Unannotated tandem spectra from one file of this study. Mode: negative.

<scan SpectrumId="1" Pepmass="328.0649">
<mass_to_charge>59.0088 78.9607 102.0511 128.0388 147.9943 148.0096 170.0414 188.0467 210.0351 300.0087</mass_to_charge>
<RelativeIntensity>50.0 50.0 100.0 100.0 50.0 100.0 50.0 100.0 100.0 50.0</RelativeIntensity>
</scan>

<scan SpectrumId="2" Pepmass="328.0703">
<mass_to_charge>48.9736 59.0100 61.9846 72.0039 89.0178 94.9812 115.0118 119.9738 128.0677 148.0050 148.0323 246.0333</mass_to_charge>
<RelativeIntensity>3.7 7.5 24.1 19.3 3.7 3.7 3.7 74.9 11.2 100.0 3.7 3.7</RelativeIntensity>
</scan>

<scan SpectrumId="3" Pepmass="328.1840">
<mass_to_charge>61.9855</mass_to_charge>
<RelativeIntensity>100.0</RelativeIntensity>
</scan>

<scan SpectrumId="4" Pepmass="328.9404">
<mass_to_charge>59.0109 78.9557 96.9683 136.9635 154.9700 174.9427 214.9352 214.9413 232.9413 269.2535</mass_to_charge>
<RelativeIntensity>2.2 100.0 6.6 10.9 64.8 4.4 4.4 2.2 2.2 4.4</RelativeIntensity>
</scan>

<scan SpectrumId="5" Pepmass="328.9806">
<mass_to_charge>59.0131 85.0260 129.0155 130.0230 147.0283 160.9013 173.0294 188.9754 198.9476 248.9728 266.9636 269.2379 292.9600 292.9696 310.9701 310.9799</mass_to_charge>
<RelativeIntensity>40.5 40.5 100.0 20.2 40.5 20.2 60.7 40.5 79.8 20.2 20.2 20.2 40.5 20.2 60.7 20.2</RelativeIntensity>
</scan>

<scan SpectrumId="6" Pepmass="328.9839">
<mass_to_charge>59.0100 141.0161 164.9738 246.9757 255.2303 269.2449</mass_to_charge>
<RelativeIntensity>100.0 67.5 8.0 8.0 6.1 2.0</RelativeIntensity>
</scan>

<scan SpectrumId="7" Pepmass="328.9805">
<mass_to_charge>41.9955 43.0154 44.9939 45.9913 59.0109 61.9877 71.0095 71.0225 73.0252 78.9146 85.0259 89.0202 96.9545 99.0155 103.0471 116.9257 118.9873 121.0284 125.0339 129.0138 131.0280 165.0493 184.9830 221.1524 255.2322 269.2008 269.2422 283.2653</mass_to_charge>
<RelativeIntensity>9.5 9.5 9.5 4.7 23.4 36.8 4.7 4.7 4.7 4.7 4.7 100.0 4.7 4.7 4.7 4.7 4.7 4.7 18.7 4.7 4.7 9.5 9.5 14.2 18.7 9.5 9.5 25.5</RelativeIntensity>
</scan>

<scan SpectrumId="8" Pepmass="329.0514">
<mass_to_charge>78.9557 153.9882 214.9351 325.1734</mass_to_charge>
<RelativeIntensity>100.0 50.7 50.7 50.7</RelativeIntensity>
</scan>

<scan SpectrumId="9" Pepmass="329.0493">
<mass_to_charge>78.9557 153.9882 214.9351 325.1734</mass_to_charge>
<RelativeIntensity>100.0 50.7 50.7 50.7</RelativeIntensity>
</scan>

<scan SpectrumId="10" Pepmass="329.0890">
<mass_to_charge>59.0089 61.9845 79.9551 110.0279 110.0367 116.0492 137.0805 137.0870 159.0277 160.0378 165.0749 184.9776 184.9853 204.0281 241.0651 255.2305 269.2567 283.2611</mass_to_charge>
<RelativeIntensity>14.5 14.5 9.7 4.8 4.8 9.7 9.7 4.8 9.7 100.0 9.7 9.7 4.8 24.2 4.8 4.8 24.2 9.7</RelativeIntensity>
</scan>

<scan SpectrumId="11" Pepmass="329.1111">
<mass_to_charge>59.0078 61.9834 79.9526 80.9606 89.0217 122.9641 128.9790 136.9884 160.0288 173.0277 180.0270 184.9852 186.9942 208.0234 214.9850 217.0925 239.0759 269.2357 269.2496 269.2565 283.2610 284.9068</mass_to_charge>
<RelativeIntensity>22.9 17.1 5.7 5.7 100.0 5.7 5.7 5.7 5.7 5.7 11.4 11.4 11.4 5.7 11.4 11.4 5.7 11.4 17.1 5.7 11.4 5.7</RelativeIntensity>
</scan>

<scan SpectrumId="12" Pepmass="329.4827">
<mass_to_charge>44.9950 59.0089 60.0144 61.9846 70.9411 70.9931 72.9390 87.9685 89.9667 108.9166 123.9416 125.9379 140.9729 142.9689 144.9671 170.9963 171.1046 192.1130 220.1462 221.1444 221.1695 236.1046 257.9136 269.2450 283.2634</mass_to_charge>
<RelativeIntensity>20.2 40.5 20.2 40.5 60.7 20.2 20.2 79.8 40.5 20.2 40.5 40.5 100.0 60.7 20.2 20.2 40.5 40.5 20.2 40.5 20.2 60.7 79.8 40.5 60.7</RelativeIntensity>
</scan>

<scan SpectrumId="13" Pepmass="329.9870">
<mass_to_charge>59.0099 61.9845 87.0196 126.8985 134.0209 134.0339 147.9996 150.0171 154.9458 195.0075 270.2495</mass_to_charge>
<RelativeIntensity>33.3 33.3 100.0 33.3 33.3 33.3 66.7 33.3 66.7 33.3 33.3</RelativeIntensity>
</scan>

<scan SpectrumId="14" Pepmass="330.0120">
<mass_to_charge>41.9947 88.0368 130.0471 156.0427 156.0550 257.9179</mass_to_charge>
<RelativeIntensity>20.2 60.7 100.0 60.7 40.5 20.2</RelativeIntensity>
</scan>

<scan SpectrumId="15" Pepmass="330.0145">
<mass_to_charge>60.9725 70.9399 87.9711 91.9618 108.9137 140.9662 142.9621 224.0225 257.9271 269.2381 270.2520</mass_to_charge>
<RelativeIntensity>17.4 17.4 34.3 17.4 17.4 17.4 17.4 17.4 100.0 17.4 17.4</RelativeIntensity>
</scan>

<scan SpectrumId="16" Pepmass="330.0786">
<mass_to_charge>59.0120</mass_to_charge>
<RelativeIntensity>100.0</RelativeIntensity>
</scan>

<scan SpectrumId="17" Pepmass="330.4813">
<mass_to_charge>45.9894 59.0099 87.0077 87.9669 89.9651 91.9616 127.9435 134.0386 140.9709 142.9668 144.9617 150.9997 195.9763 198.9493 214.9085 221.1544 222.1486 232.9178 232.9285 236.1040 240.9077 258.9280 284.2790</mass_to_charge>
<RelativeIntensity>4.4 17.3 4.4 13.2 13.2 4.4 4.4 4.4 8.8 17.3 4.4 4.4 4.4 4.4 8.8 4.4 4.4 8.8 4.4 8.8 8.8 100.0 4.4</RelativeIntensity>
</scan>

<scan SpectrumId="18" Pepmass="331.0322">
<mass_to_charge>42.9953 43.0156 59.0111 61.9857 80.9620 89.0217 114.0254 115.0163 125.0249 150.9950 151.0053 154.9443 169.0153 174.9804 175.0472 176.0380 178.9783 187.0347 192.9931 193.0126 196.9897 196.9996 208.9555 216.9812 217.0287 241.0674 258.9153 295.0077</mass_to_charge>
<RelativeIntensity>7.2 3.6 14.4 7.2 3.6 18.0 7.2 100.0 10.8 7.2 7.2 3.6 3.6 14.4 7.2 3.6 10.8 10.8 21.2 10.8 10.8 3.6 3.6 3.6 18.0 7.2 18.0 10.8</RelativeIntensity>
</scan>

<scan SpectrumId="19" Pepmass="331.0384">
<mass_to_charge>59.0110 61.9866 105.0176 116.0656 125.0214 134.0224 150.9981 154.9352 154.9474 167.0289 169.0149 172.9592 193.0102 214.9066 228.0065 248.9704 258.9237</mass_to_charge>
<RelativeIntensity>100.0 50.9 17.0 17.0 34.0 50.9 50.9 17.0 17.0 17.0 50.9 34.0 17.0 17.0 17.0 17.0 17.0</RelativeIntensity>
</scan>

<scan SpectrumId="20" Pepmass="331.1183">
<mass_to_charge>72.9893 103.0514 119.0471 125.0309 147.0418 165.0530</mass_to_charge>
<RelativeIntensity>7.4 14.1 9.0 3.0 82.0 100.0</RelativeIntensity>
</scan>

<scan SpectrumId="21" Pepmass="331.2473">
<mass_to_charge>59.0099 61.9877 96.9559 101.0206 112.9817 113.0563 154.9404 157.1205 179.0210 225.0122 232.9200 232.9307 257.9154 258.9190 259.9156 269.2031 271.2234</mass_to_charge>
<RelativeIntensity>25.1 12.5 6.3 6.3 6.3 6.3 6.3 6.3 6.3 6.3 18.8 6.3 6.3 100.0 25.1 6.3 12.5</RelativeIntensity>
</scan>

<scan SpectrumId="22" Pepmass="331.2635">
<mass_to_charge>45.9876 46.9863 59.0110 59.9654 61.9856 74.9877 79.9563 89.0202 93.0330 115.0792 125.0246 127.0344 138.0511 149.0049 150.9947 154.9475 165.0386 169.0076 213.1763 214.9066 223.0280 258.9124 258.9283 269.2516 270.2539 295.0624 295.0793 313.2577</mass_to_charge>
<RelativeIntensity>12.1 12.1 36.0 12.1 23.9 12.1 12.1 100.0 12.1 12.1 12.1 12.1 12.1 59.9 12.1 12.1 69.0 12.1 12.1 12.1 87.9 48.1 48.1 66.3 36.0 23.9 23.9 23.9</RelativeIntensity>
</scan>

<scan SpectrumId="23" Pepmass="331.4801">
<mass_to_charge>59.0090 61.9846 72.9415 87.9698 89.9654 91.9632 94.9183 106.9170 118.0010 123.9463 125.9411 127.9375 140.9696 142.9639 144.9671 197.9656 220.1442 221.1550 223.1625 236.1025 257.9228 257.9295 258.9106 259.9230</mass_to_charge>
<RelativeIntensity>75.0 25.0 75.0 75.0 25.0 50.0 25.0 25.0 25.0 50.0 75.0 25.0 25.0 75.0 75.0 25.0 50.0 100.0 25.0 50.0 75.0 25.0 25.0 100.0</RelativeIntensity>
</scan>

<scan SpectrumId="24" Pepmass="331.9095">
<mass_to_charge>59.0110 61.9856 140.9794 287.9270</mass_to_charge>
<RelativeIntensity>100.0 33.3 33.3 66.7</RelativeIntensity>
</scan>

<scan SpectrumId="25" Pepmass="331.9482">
<mass_to_charge>42.0011 59.0078 72.9905 84.9356 99.9210 111.9582 114.9981 119.9767 126.9475 127.9549 137.9886 153.9625 153.9747 154.0112 154.9948 155.9570 158.0172 174.9709 181.9616 225.9586 235.9902 249.9879 249.9990</mass_to_charge>
<RelativeIntensity>8.6 2.9 8.6 2.9 2.9 2.9 2.9 8.6 5.7 5.7 100.0 2.9 5.7 2.9 2.9 8.6 5.7 5.7 5.7 2.9 11.5 2.9 2.9</RelativeIntensity>
</scan>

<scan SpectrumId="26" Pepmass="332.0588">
<mass_to_charge>61.9844 72.9892 96.9573 103.0513 104.0536 119.0454 120.0518 125.0323 126.0383 147.0434 148.0454 165.0510 166.0203 166.0565 257.9220 259.9154 268.0922</mass_to_charge>
<RelativeIntensity>63.2 4.9 3.2 26.3 8.0 8.0 4.9 12.3 4.9 99.5 72.3 100.0 3.2 76.9 3.2 6.4 3.2</RelativeIntensity>
</scan>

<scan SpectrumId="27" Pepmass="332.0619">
<mass_to_charge>45.9903 61.9843 72.9915 103.0499 104.0535 119.0454 120.0502 125.0354 126.0383 147.0416 148.0437 165.0546 166.0113 166.0565 257.9265 259.9177</mass_to_charge>
<RelativeIntensity>2.3 53.5 17.2 12.5 14.8 8.8 6.4 11.1 6.9 90.4 83.7 100.0 2.6 97.9 3.2 5.6</RelativeIntensity>
</scan>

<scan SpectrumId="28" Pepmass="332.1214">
<mass_to_charge>41.9947 42.9962 59.0111 61.9856 67.0261 89.0203 99.0031 110.0352 164.0472 178.0671 178.9838 200.0576 220.9317 257.9228 259.9139</mass_to_charge>
<RelativeIntensity>2.5 2.5 2.5 10.1 10.1 5.0 2.5 100.0 2.5 2.5 2.5 7.5 5.0 2.5 5.0</RelativeIntensity>
</scan>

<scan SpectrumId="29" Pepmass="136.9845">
<mass_to_charge>43.0145 59.9643 62.9603 76.9650 78.9582 93.0262 93.0343 94.9768</mass_to_charge>
<RelativeIntensity>8.7 17.1 25.8 100.0 34.4 17.1 8.7 17.1</RelativeIntensity>
</scan>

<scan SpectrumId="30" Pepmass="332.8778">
<mass_to_charge>42.9962 78.9558 96.9629 120.9683 136.9587 138.9808 154.9737 178.8840 192.9888 194.9036 236.9846 239.8463 240.8600 256.8599 260.9051 296.8461 296.8557</mass_to_charge>
<RelativeIntensity>4.7 100.0 18.4 4.7 18.4 18.4 54.7 9.3 4.7 4.7 4.7 4.7 4.7 14.0 4.7 4.7 4.7</RelativeIntensity>
</scan>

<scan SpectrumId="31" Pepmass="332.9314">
<mass_to_charge>41.9992 42.9971 59.0142 78.9570 96.9643 114.9980 115.0070 120.9729 137.9819 137.9934 138.9841 168.9857 174.9670 193.0336 200.9373 216.8897 218.9754 236.9868 260.9051 314.9211</mass_to_charge>
<RelativeIntensity>2.4 11.8 7.1 7.1 2.4 2.4 4.8 4.8 2.4 4.8 100.0 2.4 7.1 2.4 2.4 2.4 2.4 23.1 2.4 2.4</RelativeIntensity>
</scan>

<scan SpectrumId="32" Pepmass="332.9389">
<mass_to_charge>42.9979 59.0109 78.9557 80.9579 96.9641 96.9724 136.9618 138.9839 154.9699 178.8800 194.8974 240.8618 256.8438 256.8640</mass_to_charge>
<RelativeIntensity>8.1 8.1 100.0 4.1 4.1 8.1 12.2 12.2 28.5 4.1 4.1 4.1 4.1 4.1</RelativeIntensity>
</scan>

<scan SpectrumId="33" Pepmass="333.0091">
<mass_to_charge>59.0099 111.0158 124.0475 155.0084 180.0228 195.0503</mass_to_charge>
<RelativeIntensity>5.9 5.9 5.9 3.9 5.9 100.0</RelativeIntensity>
</scan>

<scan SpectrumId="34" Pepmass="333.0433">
<mass_to_charge>59.0089 71.0119 73.0252 89.0216 99.0072 103.0002 113.0206 117.0153 138.9990 193.0258</mass_to_charge>
<RelativeIntensity>28.0 7.1 14.2 7.1 7.1 28.0 7.1 100.0 28.0 7.1</RelativeIntensity>
</scan>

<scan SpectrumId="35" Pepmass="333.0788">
<mass_to_charge>42.9971 59.0121 78.9546 96.0066 96.9671 113.0281 114.0477 120.9746 131.0458 138.9859 151.0707 154.0060 156.0779 159.0011 178.0558 188.9312 192.9832 212.0207 229.0397 236.9849 260.9168</mass_to_charge>
<RelativeIntensity>15.7 20.6 15.7 10.5 10.5 10.5 5.2 15.7 5.2 100.0 5.2 5.2 10.5 5.2 5.2 5.2 10.5 5.2 5.2 25.9 5.2</RelativeIntensity>
</scan>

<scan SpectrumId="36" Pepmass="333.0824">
<mass_to_charge>42.9971 59.0121 71.0462 72.9881 78.9533 80.9126 96.9657 99.0044 100.9276 114.9935 115.9071 116.9183 120.9699 127.0329 128.0342 137.9754 138.9842 143.0426 153.0550 165.0910 174.9671 183.0989 184.9355 232.9461 236.9848 258.9194 296.8657 315.0684</mass_to_charge>
<RelativeIntensity>18.6 17.0 3.4 3.4 17.0 3.4 6.8 3.4 3.4 3.4 6.8 3.4 13.6 3.4 3.4 3.4 100.0 6.8 6.8 13.6 10.2 10.2 6.8 6.8 34.1 13.6 13.6 6.8</RelativeIntensity>
</scan>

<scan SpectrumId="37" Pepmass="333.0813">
<mass_to_charge>41.9929 59.0111 61.9846 87.0092 112.9805 130.9897 135.0251 144.0412 161.0404 232.9098 251.0806 258.9196 260.9033 260.9192 296.8321 296.8635</mass_to_charge>
<RelativeIntensity>7.9 38.8 7.9 15.8 7.9 7.9 100.0 38.8 15.8 7.9 42.8 38.8 7.9 15.8 7.9 15.8</RelativeIntensity>
</scan>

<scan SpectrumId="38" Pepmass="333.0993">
<mass_to_charge>59.0089 88.0369 105.0135 192.0488 193.0533 202.0808 232.0476</mass_to_charge>
<RelativeIntensity>25.2 25.2 25.2 100.0 74.8 25.2 49.7</RelativeIntensity>
</scan>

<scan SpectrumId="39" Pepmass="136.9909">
<mass_to_charge>40.9997 43.0165 59.9666 62.9593 76.9677 78.9572 93.0332 94.9785</mass_to_charge>
<RelativeIntensity>4.4 4.4 4.4 2.2 100.0 12.0 4.4 8.7</RelativeIntensity>
</scan>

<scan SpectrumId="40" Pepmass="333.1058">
<mass_to_charge>59.0109 144.0626 166.0419 258.9210 296.8576</mass_to_charge>
<RelativeIntensity>100.0 61.0 40.7 61.0 81.3</RelativeIntensity>
</scan>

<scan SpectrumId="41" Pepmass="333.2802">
<mass_to_charge>59.0110 61.9867 82.9406 83.0467 155.0995 167.0290 186.1968 213.1763 223.0175 225.0166 229.0734 241.2107 258.9170 259.9158 260.9165 269.0905 277.0565 284.2604 295.0624 333.2768</mass_to_charge>
<RelativeIntensity>24.8 41.2 8.3 8.3 8.3 8.3 8.3 16.4 8.3 16.4 16.4 16.4 33.1 8.3 16.4 8.3 8.3 8.3 8.3 100.0</RelativeIntensity>
</scan>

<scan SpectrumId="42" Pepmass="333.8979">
<mass_to_charge>59.0099 78.9570 89.0229 166.9691</mass_to_charge>
<RelativeIntensity>40.5 100.0 20.2 20.2</RelativeIntensity>
</scan>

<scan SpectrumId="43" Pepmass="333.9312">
<mass_to_charge>59.0099 78.9570 89.0229 166.9691</mass_to_charge>
<RelativeIntensity>40.5 100.0 20.2 20.2</RelativeIntensity>
</scan>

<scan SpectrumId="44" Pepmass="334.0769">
<mass_to_charge>147.0264 162.0403 190.0354 191.0386 192.0522 212.0161 214.0310 242.0281 252.0746 316.0147</mass_to_charge>
<RelativeIntensity>12.8 5.0 4.1 5.9 100.0 11.5 15.3 3.4 11.6 2.1</RelativeIntensity>
</scan>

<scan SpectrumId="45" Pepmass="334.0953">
<mass_to_charge>59.0088 68.9963 83.0082 95.9472 103.0171 105.0132 112.9488 112.9816 119.0285 131.0102 173.0235 192.0443 203.0286 203.0446 233.0504</mass_to_charge>
<RelativeIntensity>25.2 49.7 49.7 74.8 25.2 25.2 100.0 49.7 25.2 49.7 25.2 25.2 25.2 25.2 74.8</RelativeIntensity>
</scan>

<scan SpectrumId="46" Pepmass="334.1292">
<mass_to_charge>72.9894 103.0516 119.0458 147.0421 150.0516 153.0378 165.0532 166.0515 168.0625</mass_to_charge>
<RelativeIntensity>5.8 10.9 8.6 70.4 12.4 5.4 100.0 2.2 11.0</RelativeIntensity>
</scan>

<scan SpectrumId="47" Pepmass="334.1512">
<mass_to_charge>59.0099 61.9866 71.0095 89.0228 111.0129 136.0243 137.9769 150.0375 153.0427 155.0068 180.0210 180.0323 195.0484 196.0549 196.0667</mass_to_charge>
<RelativeIntensity>63.9 20.2 10.1 30.2 10.1 10.1 10.1 10.1 10.1 10.1 10.1 10.1 100.0 40.3 10.1</RelativeIntensity>
</scan>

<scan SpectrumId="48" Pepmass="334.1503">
<mass_to_charge>89.0201 130.0853 161.0435 172.0947</mass_to_charge>
<RelativeIntensity>100.0 42.9 2.9 37.5</RelativeIntensity>
</scan>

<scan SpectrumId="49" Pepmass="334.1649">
<mass_to_charge>45.9885 59.0120 61.9844 124.9837 164.0845 220.1456 233.1533 249.1451 259.9154 287.1651 297.8546 297.8691 298.9064 314.9183 316.9332 316.9482 334.1682</mass_to_charge>
<RelativeIntensity>4.0 11.9 27.7 4.0 4.0 15.6 39.6 4.0 7.9 7.9 7.9 4.0 4.0 4.0 61.5 7.9 100.0</RelativeIntensity>
</scan>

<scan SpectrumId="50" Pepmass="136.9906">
<mass_to_charge>45.9904 59.0110 59.9632 65.0344 76.9663 79.9513 80.9631 93.0317 94.9782</mass_to_charge>
<RelativeIntensity>5.8 3.8 3.8 5.8 100.0 3.8 12.2 58.2 9.5</RelativeIntensity>
</scan>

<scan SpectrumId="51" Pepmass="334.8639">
<mass_to_charge>42.9970 59.0088 78.9545 96.9588 96.9629 119.0134 138.9857 139.9783 139.9882 140.9827 174.9633 176.9677 197.0425 236.8983 236.9739 238.9521 238.9781 238.9868 254.9030 256.9567 274.8889 298.8583 298.9190 314.9188 316.8413 316.8563 316.9163</mass_to_charge>
<RelativeIntensity>20.3 30.5 20.3 30.5 10.2 10.2 100.0 10.2 10.2 40.7 10.2 10.2 10.2 20.3 10.2 10.2 10.2 10.2 20.3 30.5 10.2 10.2 20.3 10.2 10.2 10.2 50.0</RelativeIntensity>
</scan>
